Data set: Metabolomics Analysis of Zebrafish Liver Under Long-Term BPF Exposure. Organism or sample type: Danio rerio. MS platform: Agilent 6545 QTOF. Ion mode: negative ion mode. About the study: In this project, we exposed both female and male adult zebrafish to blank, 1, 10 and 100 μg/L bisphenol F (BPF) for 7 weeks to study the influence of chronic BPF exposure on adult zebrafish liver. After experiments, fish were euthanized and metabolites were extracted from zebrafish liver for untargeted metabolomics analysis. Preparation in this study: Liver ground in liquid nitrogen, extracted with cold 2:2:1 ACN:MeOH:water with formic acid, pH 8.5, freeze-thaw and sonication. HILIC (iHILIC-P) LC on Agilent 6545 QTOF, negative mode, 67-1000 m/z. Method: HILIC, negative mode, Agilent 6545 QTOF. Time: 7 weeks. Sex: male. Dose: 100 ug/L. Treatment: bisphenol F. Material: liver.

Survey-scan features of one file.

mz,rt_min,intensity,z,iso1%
119.0,0.30,1.2e4,-,-
171.0,0.63,5.2e2,-,-
249.0,0.65,5.4e4,-,-
96.0,0.66,6.6e2,-,-
157.1,0.66,5.3e2,-,-
97.0,0.70,4.1e2,-,-
208.9,0.73,5.0e2,-,-
87.0,0.73,4.4e2,-,-
173.0,0.75,1.5e3,-,-
272.9,0.75,5.2e2,-,-
150.0,0.75,3.4e2,-,-
169.1,0.76,7.0e2,-,-
258.9,0.76,4.8e2,-,-
143.1,0.76,4.8e2,-,-
101.1,0.76,4.5e2,-,-
336.9,0.78,5.4e2,-,-
104.0,0.80,6.1e2,-,-
116.9,0.81,1.4e3,-,-
83.0,0.81,6.0e2,-,-
115.1,0.83,6.4e2,-,-
136.0,0.83,4.1e2,-,-
509.3,0.88,4.5e4,1,23
507.3,0.88,6.1e2,-,-
865.5,0.89,9.8e4,1,43
484.3,0.89,2.6e3,1,22
473.3,0.89,2.0e3,-,-
489.3,0.89,1.8e3,1,35
747.5,0.89,1.5e3,-,-
773.5,0.89,9.6e2,1,51
337.2,0.89,9.2e2,-,-
77.0,0.89,6.6e2,-,-
279.2,0.89,5.4e2,-,-
465.3,0.89,4.9e2,-,-
311.2,0.91,1.3e4,1,14
325.2,0.91,1.1e4,1,18
339.2,0.91,6.3e3,1,17
297.2,0.91,4.1e3,1,15
265.1,0.91,3.1e3,1,14
315.1,0.91,1.0e3,-,-
590.4,0.91,7.7e2,-,-
309.2,0.91,7.3e2,-,-
777.6,0.91,4.8e2,-,-
381.2,0.91,3.9e2,-,-
283.3,0.93,5.5e4,1,14
605.4,0.93,8.3e3,1,30
719.5,0.93,8.2e2,1,44
591.4,0.93,7.1e2,-,-
793.6,0.93,7.0e2,1,50
362.2,0.93,6.7e2,-,-
337.3,0.93,4.5e2,-,-
834.5,0.94,3.4e4,1,36
327.2,0.94,3.3e4,1,19
301.2,0.94,5.2e3,1,17
832.5,0.94,2.0e3,1,48
911.6,0.94,1.6e3,-,-
860.5,0.94,1.1e3,1,55
820.5,0.94,1.1e3,-,-
907.5,0.94,9.5e2,1,66
862.6,0.94,8.3e2,1,50
229.1,0.94,7.0e2,-,-
879.5,0.94,6.4e2,-,-
848.5,0.94,5.1e2,1,67
349.3,0.94,5.0e2,-,-
311.3,0.94,4.8e2,-,-
271.2,0.94,4.1e2,-,-
897.6,0.94,3.9e2,-,-
255.2,0.96,1.1e5,1,12
883.5,0.96,5.3e4,1,36
885.6,0.96,4.7e4,1,33
806.5,0.96,2.4e4,1,36
281.3,0.96,1.5e4,1,18
279.2,0.96,1.2e4,1,19
881.5,0.96,1.1e4,1,42
857.5,0.96,4.1e3,1,46
855.5,0.96,2.7e3,1,52
303.2,0.96,2.2e3,1,17
909.6,0.96,2.1e3,1,50
253.2,0.96,1.1e3,-,-
241.2,0.96,6.4e2,-,-
297.2,0.96,5.6e2,-,-
871.6,0.96,5.3e2,-,-
299.2,0.96,4.8e2,-,-
780.5,0.96,4.8e2,-,-
447.1,0.96,4.0e2,-,-
355.1,0.98,3.0e3,1,17
227.2,0.98,1.7e3,-,-
269.1,0.98,8.5e2,-,-
555.3,0.98,8.1e2,-,-
236.1,0.98,7.9e2,-,-
84.0,0.98,6.7e2,-,-
221.2,0.98,5.8e2,-,-
293.2,0.99,6.8e4,1,12
515.3,0.99,1.0e4,1,26
654.3,0.99,8.7e3,1,23
626.3,0.99,1.3e3,-,-
199.2,0.99,9.6e2,-,-
248.1,0.99,5.5e2,-,-
434.3,0.99,4.5e2,-,-
429.4,1.01,2.4e4,1,23
312.3,1.01,3.1e3,1,22
697.3,1.01,2.6e3,1,33
309.2,1.01,1.3e3,1,23
328.3,1.01,1.1e3,-,-
445.4,1.01,6.8e2,-,-
536.5,1.01,6.4e2,-,-
125.9,1.01,4.7e2,-,-
282.3,1.01,4.6e2,-,-
267.2,1.01,4.5e2,-,-
762.5,1.03,3.3e4,1,37
790.5,1.03,1.0e4,1,36
788.5,1.03,4.9e3,1,37
736.5,1.03,3.1e3,1,38
786.5,1.03,2.6e3,1,43
746.5,1.03,2.1e3,-,-
738.5,1.03,1.5e3,1,42
776.5,1.03,7.9e2,-,-
748.5,1.03,6.7e2,-,-
253.2,1.03,6.2e2,-,-
772.5,1.03,4.8e2,-,-
760.5,1.03,4.1e2,-,-
816.5,1.04,9.5e2,1,59
157.1,1.06,1.0e4,1,9
938.5,1.06,3.4e3,1,53
912.5,1.06,2.1e3,1,52
960.6,1.06,2.1e3,1,49
239.1,1.06,1.3e3,-,-
878.6,1.06,8.2e2,-,-
932.6,1.06,6.0e2,1,61
205.2,1.06,4.8e2,-,-
918.6,1.06,3.6e2,-,-
866.6,1.08,1.7e5,1,41
892.6,1.08,1.4e4,1,40
850.6,1.08,9.5e3,1,46
890.5,1.08,6.3e3,1,41
852.6,1.08,5.8e3,1,41
894.6,1.08,5.7e3,1,34
171.1,1.08,5.1e3,1,11
880.6,1.08,2.3e3,1,53
864.5,1.08,2.0e3,1,51
824.5,1.08,1.5e3,1,45
876.6,1.08,1.1e3,1,54
914.5,1.08,8.9e2,1,48
920.6,1.08,8.3e2,1,53
934.6,1.08,6.3e2,1,47
874.6,1.08,5.3e2,-,-
828.6,1.08,5.0e2,-,-
834.6,1.08,4.7e2,-,-
836.6,1.08,4.6e2,-,-
912.6,1.08,4.0e2,-,-
820.6,1.09,2.4e4,1,34
840.5,1.09,2.0e4,1,35
818.5,1.09,1.2e4,1,39
844.6,1.09,2.6e3,1,45
143.1,1.09,1.9e3,-,-
804.6,1.09,1.9e3,1,43
846.6,1.09,1.8e3,1,37
848.6,1.09,9.8e2,-,-
802.6,1.09,9.7e2,1,52
183.0,1.09,8.8e2,-,-
826.6,1.09,8.8e2,1,37
794.5,1.09,4.4e2,-,-
531.3,1.11,1.3e5,1,21
529.3,1.11,9.0e2,1,36
498.3,1.11,6.4e2,-,-
114.9,1.13,1.5e3,-,-
165.0,1.13,1.4e3,-,-
113.0,1.14,2.0e4,-,-
69.0,1.14,2.9e3,-,-
155.1,1.14,3.4e2,-,-
185.0,1.16,7.5e2,-,-
129.1,1.18,8.8e2,-,-
333.1,1.18,3.2e2,-,-
763.6,1.21,4.3e3,1,41
129.1,1.21,2.0e3,-,-
568.3,1.21,4.2e2,-,-
381.2,1.21,3.5e2,-,-
619.3,1.23,8.9e2,-,-
87.0,1.23,5.9e2,-,-
524.3,1.24,3.8e3,1,29
599.3,1.24,1.2e3,1,31
237.1,1.24,9.5e2,-,-
650.4,1.24,8.6e2,-,-
547.3,1.24,7.9e2,-,-
617.3,1.24,5.4e2,-,-
496.3,1.24,3.9e2,-,-
628.3,1.26,9.0e3,1,28
242.0,1.26,8.1e3,-,-
480.3,1.26,3.6e3,1,22
584.4,1.26,3.2e3,1,31
115.1,1.26,2.6e3,-,-
352.3,1.26,5.4e2,-,-
556.3,1.28,7.2e4,1,17
582.3,1.28,7.8e3,-,-
452.3,1.28,5.3e3,-,-
103.0,1.28,5.1e3,-,-
540.3,1.28,4.7e3,-,-
580.3,1.28,3.4e3,-,-
134.0,1.28,2.3e3,-,-
409.2,1.28,1.6e3,-,-
602.3,1.28,1.6e3,-,-
213.1,1.28,1.1e3,-,-
570.3,1.28,1.1e3,-,-
478.3,1.28,9.6e2,-,-
238.1,1.28,7.7e2,-,-
87.0,1.28,5.8e2,-,-
91.0,1.29,1.8e4,1,6
75.0,1.29,1.1e3,-,-
123.9,1.29,6.9e2,-,-
125.9,1.29,4.5e2,-,-
89.0,1.33,7.2e2,-,-
215.1,1.33,4.7e2,-,-
140.1,1.33,4.5e2,-,-
105.9,1.33,3.3e2,-,-
173.1,1.33,3.3e2,-,-
169.1,1.34,1.3e3,-,-
214.0,1.34,7.2e2,-,-
184.1,1.34,4.5e2,-,-
173.0,1.36,2.8e3,-,-
705.3,1.36,6.8e2,-,-
208.9,1.36,6.5e2,-,-
343.1,1.36,4.1e2,-,-
84.0,1.38,1.4e3,-,-
232.9,1.38,3.8e2,-,-
154.9,1.39,6.4e2,-,-
229.1,1.39,3.1e2,-,-
210.9,1.41,3.6e2,-,-
560.9,1.43,4.5e2,-,-
174.0,1.43,3.2e2,-,-
499.2,1.44,3.2e2,-,-
194.9,1.46,1.9e3,1,16
485.1,1.46,3.9e2,-,-
272.9,1.47,4.1e2,-,-
336.9,1.49,3.2e2,-,-
242.1,1.56,3.0e3,-,-
134.0,1.56,8.0e2,-,-
91.0,1.57,7.7e3,1,8
75.0,1.57,4.3e2,-,-
87.0,1.61,4.0e2,-,-
337.9,1.66,2.8e3,-,-
339.9,1.66,1.2e3,-,-
136.0,1.66,5.9e2,-,-
101.0,1.69,9.7e2,-,-
834.5,1.69,4.0e2,-,-
136.0,1.71,7.5e2,-,-
762.5,1.71,7.0e2,-,-
213.1,1.71,6.6e2,-,-
840.5,1.71,4.1e2,-,-
117.9,1.71,3.7e2,-,-
892.6,1.71,3.3e2,-,-
866.5,1.72,2.3e3,-,-
531.3,1.72,1.1e3,1,32
199.0,1.72,7.0e2,-,-
790.5,1.72,4.8e2,-,-
168.0,1.72,3.8e2,-,-
325.2,1.74,1.3e3,1,24
101.0,1.74,1.1e3,-,-
820.6,1.74,8.9e2,1,49
297.2,1.74,7.7e2,-,-
868.6,1.74,4.6e2,-,-
818.5,1.74,4.2e2,-,-
850.6,1.74,3.3e2,-,-
228.0,1.76,5.5e2,-,-
227.1,1.76,4.2e2,-,-
966.0,1.76,3.5e2,-,-
265.1,1.76,3.2e2,-,-
166.1,1.77,8.7e3,1,6
114.9,1.77,4.6e3,-,-
113.0,1.77,2.5e3,-,-
97.0,1.77,9.0e2,-,-
763.6,1.77,6.8e2,-,-
69.0,1.77,3.9e2,-,-
885.5,1.77,3.2e2,-,-
249.0,1.79,1.3e5,1,1
116.9,1.79,3.3e3,-,-
311.2,1.79,1.8e3,1,19
258.9,1.79,8.3e2,-,-
136.0,1.79,7.8e2,-,-
293.2,1.79,7.2e2,-,-
339.2,1.79,7.0e2,-,-
150.0,1.79,4.8e2,-,-
183.0,1.81,1.6e3,-,-
256.2,1.81,6.0e2,-,-
333.1,1.81,5.7e2,-,-
547.3,1.82,3.6e3,-,-
237.1,1.82,2.2e3,1,26
173.0,1.82,3.3e2,-,-
556.3,1.84,2.8e4,1,20
514.3,1.84,6.3e3,-,-
599.3,1.84,5.6e3,-,-
480.3,1.84,3.3e3,-,-
619.3,1.84,3.1e3,-,-
524.3,1.84,2.7e3,-,-
117.1,1.84,1.8e3,-,-
99.0,1.84,6.3e2,-,-
101.1,1.84,5.2e2,-,-
199.1,1.84,3.4e2,-,-
91.0,1.86,1.3e4,-,-
121.0,1.86,6.1e3,-,-
121.0,1.86,3.2e3,-,-
709.3,1.86,1.9e3,-,-
75.0,1.86,8.0e2,-,-
165.0,1.86,7.4e2,-,-
157.1,1.86,5.2e2,-,-
661.3,1.86,4.7e2,-,-
93.0,1.86,4.6e2,-,-
280.1,1.87,9.2e2,-,-
134.0,1.89,9.1e2,-,-
143.1,1.89,5.6e2,-,-
234.1,1.91,2.4e3,-,-
89.0,1.91,6.5e2,-,-
177.0,1.91,4.2e2,-,-
145.0,1.92,9.0e3,1,6
127.0,1.92,1.4e3,-,-
87.0,1.92,9.1e2,-,-
115.1,1.94,6.0e2,-,-
229.0,1.94,3.4e2,-,-
231.6,1.96,4.0e2,-,-
283.3,1.97,1.4e3,-,-
539.3,2.02,9.0e2,-,-
85.0,2.02,3.8e2,-,-
83.0,2.04,1.2e3,-,-
95.0,2.06,1.0e4,-,-
498.3,2.06,9.1e2,1,32
85.0,2.06,4.1e2,-,-
210.0,2.09,5.3e2,-,-
272.9,2.11,4.3e2,-,-
185.0,2.15,5.3e2,-,-
103.0,2.17,1.5e3,-,-
73.0,2.19,4.4e2,-,-
100.0,2.19,3.7e2,-,-
208.9,2.20,5.0e2,-,-
163.0,2.20,3.4e2,-,-
111.0,2.22,1.4e3,-,-
256.2,2.22,3.2e2,-,-
173.0,2.24,1.8e3,-,-
154.9,2.24,4.2e2,-,-
143.1,2.25,4.6e2,-,-
92.0,2.30,7.2e2,-,-
195.0,2.32,7.0e2,-,-
336.9,2.34,5.2e2,-,-
258.0,2.35,8.4e2,-,-
405.1,2.35,5.9e2,-,-
220.1,2.39,4.0e2,-,-
143.1,2.42,4.9e2,-,-
236.0,2.44,8.9e2,-,-
104.0,2.45,1.8e3,-,-
357.1,2.45,9.8e2,-,-
115.1,2.45,6.3e2,-,-
101.0,2.54,4.9e2,-,-
117.0,2.60,1.5e3,-,-
395.0,2.60,4.4e2,-,-
149.0,2.62,3.6e2,-,-
129.0,2.62,3.5e2,-,-
221.0,2.64,2.0e3,-,-
87.0,2.64,4.8e2,-,-
166.0,2.69,4.2e3,1,7
263.0,2.69,1.0e3,-,-
157.1,2.70,5.7e2,-,-
284.3,2.70,3.5e2,-,-
143.1,2.72,4.9e2,-,-
266.1,2.82,4.3e2,-,-
134.0,2.83,2.8e3,-,-
256.2,2.85,3.5e2,-,-
210.0,2.87,1.5e3,-,-
115.1,2.87,6.3e2,-,-
196.0,2.90,1.9e3,-,-
91.0,2.92,7.9e2,-,-
157.1,2.95,5.9e2,-,-
89.0,2.98,5.8e3,-,-
143.1,3.00,5.2e2,-,-
218.1,3.05,3.7e3,-,-
171.0,3.07,5.0e2,-,-
375.1,3.08,3.0e3,-,-
392.1,3.08,4.9e2,-,-
272.9,3.08,4.6e2,-,-
256.2,3.08,3.4e2,-,-
549.1,3.10,5.5e2,-,-
208.9,3.10,3.2e2,-,-
219.1,3.12,3.6e2,-,-
376.1,3.13,6.4e2,-,-
177.0,3.17,8.6e2,-,-
111.0,3.18,1.3e3,-,-
145.0,3.22,7.5e2,-,-
160.1,3.22,4.4e2,-,-
73.0,3.22,4.3e2,-,-
157.1,3.23,5.6e2,-,-
101.1,3.28,4.5e2,-,-
127.0,3.30,3.5e2,-,-
135.0,3.37,4.6e2,-,-
166.1,3.43,2.7e3,-,-
153.0,3.43,1.3e3,-,-
80.0,3.43,3.9e2,-,-
154.0,3.45,1.3e3,-,-
89.0,3.46,9.0e2,-,-
152.0,3.50,3.4e4,-,-
143.1,3.50,4.5e2,-,-
326.0,3.51,1.4e3,-,-
258.9,3.56,3.6e2,-,-
403.9,3.61,3.9e2,-,-
344.0,3.80,5.7e2,-,-
